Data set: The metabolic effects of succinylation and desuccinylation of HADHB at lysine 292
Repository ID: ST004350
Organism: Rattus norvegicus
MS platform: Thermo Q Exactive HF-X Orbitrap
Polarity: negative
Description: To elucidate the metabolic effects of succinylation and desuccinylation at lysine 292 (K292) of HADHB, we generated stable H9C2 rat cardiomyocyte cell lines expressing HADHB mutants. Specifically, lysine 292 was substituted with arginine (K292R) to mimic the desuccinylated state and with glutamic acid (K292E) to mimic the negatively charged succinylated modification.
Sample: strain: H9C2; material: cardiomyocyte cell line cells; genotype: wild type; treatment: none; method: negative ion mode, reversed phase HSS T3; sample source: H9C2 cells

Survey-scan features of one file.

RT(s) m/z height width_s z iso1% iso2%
144 342.5658 3.7e6 8 2 25 -
144 414.5891 2.1e6 7 2 37 -
144 541.6849 1.9e6 5 2 45 -
144 532.6698 9.4e5 6 - - -
144 130.0638 6.1e5 4 - - -
144 579.0242 5.7e5 5 - - -
145 728.1536 2.2e6 8 - - -
145 152.0015 7.1e5 50 - - -
145 92.0243 6.3e5 9 - - -
146 217.0639 6.3e6 7 1 12 -
146 128.0166 1.4e6 15 - - -
147 921.3555 2.3e6 6 1 47 -
147 363.5714 1.9e6 8 2 43 -
147 183.0771 1.7e6 5 - - -
147 85.0648 1.3e6 8 - - -
147 943.3416 9.6e5 5 - - -
147 509.1607 6.4e5 4 - - -
147 253.0421 5.8e5 5 - - -
147 460.1739 2.3e6 6 2 48 -
147 164.8350 1.4e6 65 - - -
147 498.1732 1.3e6 5 - - -
147 486.2928 1.3e6 4 - - -
147 569.7731 9.1e5 3 - - -
147 244.9845 8.9e5 154 - - -
147 129.0723 7.1e5 6 - - -
148 129.0651 3.0e6 11 - - -
148 143.0340 1.6e6 171 - - -
148 119.0383 7.3e5 8 - - -
148 154.9174 6.3e5 27 - - -
148 158.1258 5.1e5 7 - - -
148 162.8928 5.1e5 14 - - -
148 328.8033 5.1e5 15 - - -
149 440.1300 5.0e6 6 1 24 -
149 190.0533 3.7e6 8 - - -
149 158.0812 2.1e6 13 - - -
149 535.0866 9.1e5 12 - - -
149 261.9610 7.6e5 18 - - -
149 165.0743 6.2e5 6 - - -
150 462.1140 1.6e6 6 - - -
150 171.0116 1.5e6 8 - - -
150 591.2484 1.1e6 5 - - -
150 298.9304 8.8e5 29 - - -
150 202.9962 2.6e6 6 - - -
150 149.0089 1.5e6 6 - - -
150 507.1565 1.5e6 9 - - -
150 168.0190 1.1e6 7 - - -
150 246.0804 9.4e5 6 - - -
150 169.0162 9.1e5 5 - - -
150 576.9135 6.7e5 11 - - -
150 111.0440 5.5e5 34 - - -
151 227.0414 4.7e6 7 - - -
151 370.5804 1.8e6 11 2 28 -
151 204.9934 1.3e6 4 - - -
151 199.1330 1.1e6 102 - - -
151 150.9877 8.0e5 4 - - -
152 524.9288 1.3e6 40 - - -
152 282.9564 1.1e6 21 - - -
152 228.0413 7.4e5 4 - - -
152 151.0255 6.1e5 9 - - -
152 270.7974 5.5e5 11 - - -
152 154.8797 5.3e5 20 - - -
153 260.9760 2.0e6 54 - - -
153 122.0236 1.3e6 27 - - -
153 535.0799 8.2e5 7 - - -
153 414.2360 7.6e5 3 - - -
153 331.0191 7.4e5 19 - - -
153 215.0916 7.3e5 5 - - -
153 75.0077 6.3e5 23 - - -
153 238.9281 5.8e5 29 - - -
153 391.5702 2.5e6 9 2 32 -
153 482.9600 1.0e6 50 - - -
153 252.0877 9.2e5 6 - - -
153 236.8657 7.4e5 33 - - -
153 83.0492 6.6e5 11 - - -
154 131.0705 3.0e6 22 - - -
154 127.0387 2.4e6 28 - - -
154 293.1134 9.5e5 8 - - -
154 255.2169 6.1e5 4 - - -
155 784.1456 3.7e6 8 1 36 16
155 305.0222 2.5e6 57 - - -
155 209.9891 2.0e6 8 - - -
155 249.0139 1.7e6 8 - - -
155 236.9307 1.3e6 52 - - -
155 452.1159 1.1e6 6 - - -
155 128.6712 1.1e6 7 - - -
155 129.0368 1.0e6 10 - - -
155 129.4397 9.3e5 8 - - -
155 293.0616 8.7e5 11 - - -
155 123.0077 7.2e5 62 - - -
155 92.9235 5.7e5 5 - - -
156 297.4430 3.3e6 46 - - -
156 366.0802 9.7e5 4 - - -
156 535.8715 6.4e5 39 - - -
156 241.0700 6.0e5 14 - - -
156 227.0297 5.6e5 8 - - -
156 101.0597 6.1e6 9 - - -
156 187.0138 4.7e6 17 - - -
156 189.0108 1.6e6 10 - - -
156 281.1003 7.6e5 5 - - -
156 177.0399 5.0e5 7 - - -
157 223.0184 5.1e6 108 1 9 -
157 382.5499 2.7e6 26 2 30 -
157 240.9768 2.2e6 46 - - -
157 391.0635 1.2e6 9 - - -
157 258.9134 1.1e6 41 - - -
157 535.0853 1.0e6 17 - - -
157 252.9043 5.3e5 12 - - -
157 144.9911 5.3e5 20 - - -
158 153.0218 1.1e6 8 - - -
158 282.9666 8.5e5 9 - - -
159 147.0289 5.7e5 65 - - -
159 390.5616 3.1e6 8 - - -
159 434.1306 2.6e6 10 1 17 -
159 213.1489 5.0e5 14 - - -
160 273.0548 1.9e6 6 - - -
160 782.1326 1.1e6 8 - - -
160 426.1449 1.1e6 8 - - -
160 356.0759 5.0e5 5 - - -
161 106.0398 4.5e6 3 - - -
161 386.1132 1.2e6 7 - - -
161 92.0242 1.0e6 9 - - -
161 149.0458 7.0e5 55 - - -
161 336.0512 6.3e5 5 - - -
161 127.0503 5.4e5 22 - - -
162 394.0576 2.5e6 5 - - -
162 571.2619 1.7e6 5 - - -
162 129.0658 1.1e6 8 - - -
162 309.0310 9.5e5 7 - - -
162 359.0774 6.7e5 8 - - -
162 162.8926 5.1e5 26 - - -
162 280.9783 1.2e6 25 - - -
162 344.1810 1.2e6 7 - - -
162 124.0394 1.0e6 39 - - -
162 577.2804 9.6e5 4 - - -
162 170.9010 6.1e5 7 - - -
162 210.8415 5.1e5 11 - - -
163 316.1879 1.1e6 4 - - -
163 165.0743 6.1e5 20 - - -
163 200.9720 5.3e5 17 - - -
163 297.9444 5.2e5 36 - - -
163 184.9850 5.1e5 94 - - -
164 178.9631 5.6e5 42 - - -
164 364.9593 5.4e5 17 - - -
164 110.0236 5.4e5 41 - - -
165 271.9398 2.5e6 44 - - -
165 138.0552 1.4e6 7 - - -
165 188.0921 1.3e6 8 - - -
165 166.0219 1.2e6 11 - - -
165 219.1072 9.9e5 6 - - -
165 154.9181 6.3e5 39 - - -
165 815.2859 5.8e5 5 - - -
165 218.1029 2.3e6 12 - - -
165 180.9888 5.5e5 40 - - -
166 793.2989 2.5e6 7 1 43 -
167 385.1535 4.9e6 8 2 40 -
167 385.1284 8.7e5 4 - - -
167 887.1076 5.7e5 3 - - -
167 422.1067 5.3e5 5 - - -
168 504.9434 7.2e5 39 - - -
168 454.5716 6.4e5 28 - - -
169 273.1270 1.9e6 5 - - -
169 113.0595 1.5e6 9 - - -
169 253.2172 6.1e5 41 - - -
169 361.1632 5.9e5 4 - - -
169 399.5678 5.3e5 10 - - -
169 329.1231 5.3e5 7 - - -
169 316.4209 5.3e5 5 - - -
169 186.8826 5.0e5 37 - - -
170 196.0102 2.3e6 8 - - -
170 252.1005 1.4e6 5 - - -
170 328.0582 6.8e5 16 - - -
171 197.1181 5.0e5 27 - - -
172 157.0499 5.8e6 8 1 11 -
172 137.0233 3.6e6 10 - - -
172 245.0602 8.3e5 8 - - -
172 403.5544 1.5e6 23 2 33 -
172 422.1586 9.5e5 9 - - -
172 188.0381 8.2e5 9 - - -
172 184.8855 7.5e5 38 - - -
172 199.0713 5.1e5 8 - - -
173 106.0400 6.2e6 4 - - -
173 404.1494 5.8e6 12 1 24 -
173 109.0395 2.9e6 5 - - -
173 308.0990 2.0e6 122 - - -
173 95.0240 1.7e6 5 - - -
173 97.0398 1.2e6 4 - - -
173 107.0241 1.1e6 4 - - -
173 201.0762 1.1e6 19 - - -
173 91.0290 1.0e6 4 - - -
173 110.0349 7.5e5 18 - - -
173 130.0398 6.7e5 7 - - -
173 82.0287 6.5e5 31 - - -
173 113.0345 6.5e5 11 - - -
173 383.5883 6.4e5 6 - - -
173 108.0194 6.1e5 8 - - -
173 99.0189 5.7e5 11 - - -
173 134.0348 5.7e5 6 - - -
173 124.0505 5.0e5 8 - - -
174 243.1706 1.9e6 5 - - -
174 370.5810 1.1e6 7 - - -
174 825.4525 9.8e5 5 - - -
175 459.2104 1.0e6 5 - - -
175 426.1302 8.6e5 12 - - -
175 848.4394 7.6e5 3 - - -
175 148.9790 6.4e5 56 - - -
175 352.1310 1.2e6 5 - - -
175 742.1694 6.9e5 8 - - -
175 96.9625 6.5e5 19 - - -
175 257.0672 5.6e5 4 - - -
175 307.0798 5.0e5 15 - - -
176 468.2813 1.1e6 6 - - -
176 383.0508 6.5e5 16 - - -
177 464.2271 6.7e5 5 - - -
178 260.0958 5.1e6 6 1 12 -
178 159.0650 4.3e6 11 - - -
178 179.0553 2.4e6 228 - - -
178 182.1182 1.1e6 6 - - -
178 282.0783 9.6e5 6 - - -
178 539.1289 6.7e5 7 - - -
179 838.9684 6.3e5 8 2 162 -
180 141.0549 1.1e6 38 - - -
180 208.9824 6.8e5 51 - - -
180 378.1151 5.0e5 12 - - -
181 429.2343 1.4e6 5 - - -
181 405.1895 1.3e6 5 - - -
181 109.0285 1.1e6 8 - - -
181 179.0700 7.4e5 6 - - -
181 227.0134 5.7e5 9 - - -
181 314.9787 5.1e5 18 - - -
182 491.2476 5.9e5 5 - - -
182 290.1167 5.6e5 4 - - -
183 252.0875 1.4e6 8 - - -
183 188.0742 5.1e5 9 - - -
184 145.0861 3.3e6 14 - - -
184 636.7782 1.9e6 5 2 53 -
184 509.6730 6.3e5 5 - - -
184 491.6887 1.8e6 5 2 58 -
184 984.3875 1.3e6 5 1 42 -
184 136.0394 6.3e5 7 - - -
185 570.2776 1.9e6 5 1 25 -
186 278.9940 9.9e5 9 - - -
186 241.1193 7.0e5 8 - - -
186 167.0344 6.6e5 6 - - -
186 840.4835 6.3e5 3 - - -
186 169.0496 6.1e5 35 - - -
186 108.0443 6.1e5 17 - - -
186 131.0158 6.1e5 8 - - -
186 226.0061 5.3e5 7 - - -
187 225.0072 2.2e6 11 - - -
187 163.0391 9.6e5 11 - - -
187 127.0004 5.3e5 38 - - -
187 374.2210 5.2e5 3 - - -
187 119.9458 9.1e5 54 - - -
188 612.2731 2.2e6 7 2 83 -
188 455.2071 8.0e5 5 - - -
189 460.1740 8.0e5 9 - - -
189 203.0916 7.1e5 11 - - -
190 158.0810 2.8e6 17 - - -
190 232.9748 2.0e6 99 - - -
190 449.2146 1.3e6 7 - - -
190 473.2588 2.0e6 6 1 32 -
190 171.0269 1.8e6 112 - - -
190 289.0273 8.7e5 9 - - -
190 236.0951 8.1e5 5 - - -
190 313.0731 6.8e5 9 - - -
190 153.0547 5.5e5 65 - - -
191 303.1012 6.1e5 6 - - -
192 761.4198 8.7e5 5 - - -
192 351.0267 5.2e5 9 - - -
193 143.0203 7.0e5 109 - - -
193 689.3123 5.1e5 5 - - -
193 141.0287 5.0e5 18 - - -
194 277.1549 7.5e5 5 - - -
194 215.0916 6.9e5 55 - - -
195 333.1112 1.6e6 6 - - -
195 96.9755 1.0e6 32 - - -
195 96.9774 7.3e5 13 - - -
196 479.1946 4.8e6 7 1 30 -
196 878.3381 1.9e6 7 - - -
196 439.6648 1.7e6 8 2 38 -
196 577.2922 1.5e6 5 2 75 -
196 149.0235 1.3e6 8 - - -
196 449.6551 5.2e5 7 - - -
196 593.2749 1.6e6 5 2 56 -
196 125.0596 5.5e5 28 - - -
197 94.9241 6.5e6 22 - - -
197 83.0241 5.4e6 4 - - -
197 501.1772 7.1e5 7 - - -
197 152.0013 7.0e5 44 - - -
198 106.0399 3.2e6 3 - - -
198 118.0398 2.5e6 7 - - -
198 192.0657 2.4e6 13 1 14 -
198 134.8640 1.7e6 172 - - -
198 109.0395 1.5e6 4 - - -
198 517.2861 1.4e6 6 - - -
198 784.1457 1.3e6 15 - - -
198 493.2397 1.1e6 5 - - -
198 85.0649 9.0e5 8 - - -
198 879.3450 8.5e5 5 - - -
198 185.0918 6.9e5 7 - - -
199 267.0568 1.2e6 6 - - -
199 289.0399 8.4e5 5 - - -
199 153.1022 7.8e5 5 - - -
199 313.0831 7.6e5 6 - - -
199 380.1596 5.6e5 5 - - -
199 197.0927 2.6e6 7 - - -
199 289.0855 9.4e5 14 - - -
199 243.0324 7.2e5 9 - - -
200 125.0233 2.4e6 13 - - -
200 526.7866 1.6e6 5 2 75 -
200 512.7693 8.7e5 4 - - -
200 297.2425 8.2e5 127 - - -
200 785.1470 5.3e5 11 - - -
201 213.0739 1.7e6 10 - - -
201 119.0379 6.5e5 11 - - -
201 222.0900 6.3e5 6 - - -
201 291.0480 5.5e5 3 - - -
201 177.0398 5.3e5 39 - - -
201 267.0032 5.0e5 6 - - -
202 83.0241 4.8e6 3 - - -
202 106.0401 4.7e6 3 - - -
202 277.0171 2.1e6 9 1 13 -
202 90.0267 1.8e6 24 - - -
202 189.0288 1.2e6 8 - - -
202 97.0395 9.5e5 4 - - -
202 392.0717 8.7e5 12 - - -
202 110.0351 5.1e5 11 - - -
202 338.0476 5.1e5 50 - - -
202 193.0065 1.1e6 6 - - -
202 153.0185 8.4e5 13 - - -
202 549.2404 6.3e5 11 - - -
202 380.0845 6.1e5 7 - - -
203 213.9632 6.7e6 10 1 7 9
203 132.8667 1.6e6 137 - - -
203 468.1440 1.4e6 5 - - -
203 339.0675 7.9e5 12 - - -
204 391.5705 3.0e6 11 - - -
204 172.0969 2.7e6 13 - - -
204 259.0220 5.3e5 75 - - -
205 537.2658 6.4e5 8 - - -
205 418.1646 6.2e5 11 - - -
205 213.1856 5.8e5 89 - - -
205 202.1071 2.7e6 10 - - -
205 379.0836 2.2e6 8 2 47 -
205 252.1027 1.1e6 5 - - -
205 561.3133 9.9e5 5 - - -
205 759.1803 7.9e5 10 - - -
205 469.2041 5.9e5 5 - - -
205 364.0071 5.5e5 5 - - -
206 372.0870 5.3e6 5 - - -
206 394.0694 3.2e6 5 1 19 -
206 354.0508 2.1e6 5 1 18 44
206 467.2055 2.0e6 5 - - -
206 436.1216 1.7e6 11 - - -
206 416.0525 1.6e6 5 - - -
206 310.0888 1.3e6 5 - - -
206 378.0959 1.2e6 5 - - -
206 332.0697 1.0e6 8 - - -
206 431.2289 9.3e5 7 - - -
206 516.1071 8.2e5 10 - - -
206 144.0736 7.0e5 41 - - -
206 321.0945 6.9e5 7 - - -
208 479.1944 1.8e6 5 1 20 -
208 152.0341 7.4e5 110 - - -
208 330.1483 5.9e5 4 - - -
208 403.9979 5.5e5 26 - - -
209 462.1893 2.2e6 11 1 29 -
209 245.0479 1.5e6 14 - - -
209 229.0537 1.2e6 11 - - -
209 323.0281 6.0e5 8 - - -
209 410.0635 5.4e5 10 - - -
210 352.1051 2.2e6 9 - - -
210 179.0341 1.7e6 13 - - -
210 493.0402 1.2e6 9 - - -
210 301.0470 1.2e6 11 - - -
210 99.0440 1.1e6 48 - - -
210 390.1687 7.3e5 6 - - -
210 433.0399 6.1e5 9 - - -
210 141.0289 6.0e5 4 - - -
211 431.0406 1.6e6 11 - - -
211 439.0759 1.5e6 7 - - -
211 229.2139 1.4e6 117 - - -
211 76.7771 1.1e6 11 - - -
211 385.1286 9.0e5 6 - - -
211 430.2292 7.9e5 7 - - -
211 138.0551 7.0e5 11 - - -
211 329.0949 3.3e6 9 - - -
211 564.3017 1.7e6 6 - - -
211 288.1272 1.0e6 4 - - -
211 117.0335 8.5e5 9 - - -
211 550.2367 6.2e5 6 - - -
211 605.3387 5.2e5 4 - - -
212 706.3195 1.3e6 8 2 83 -
212 274.1260 7.2e5 6 - - -
212 261.0696 5.5e5 5 - - -
212 863.9571 5.5e5 4 - - -
213 403.1646 5.4e5 6 - - -
214 199.0967 5.9e6 8 1 16 -
214 449.0773 3.9e6 9 1 20 -
214 127.0757 3.2e6 8 - - -
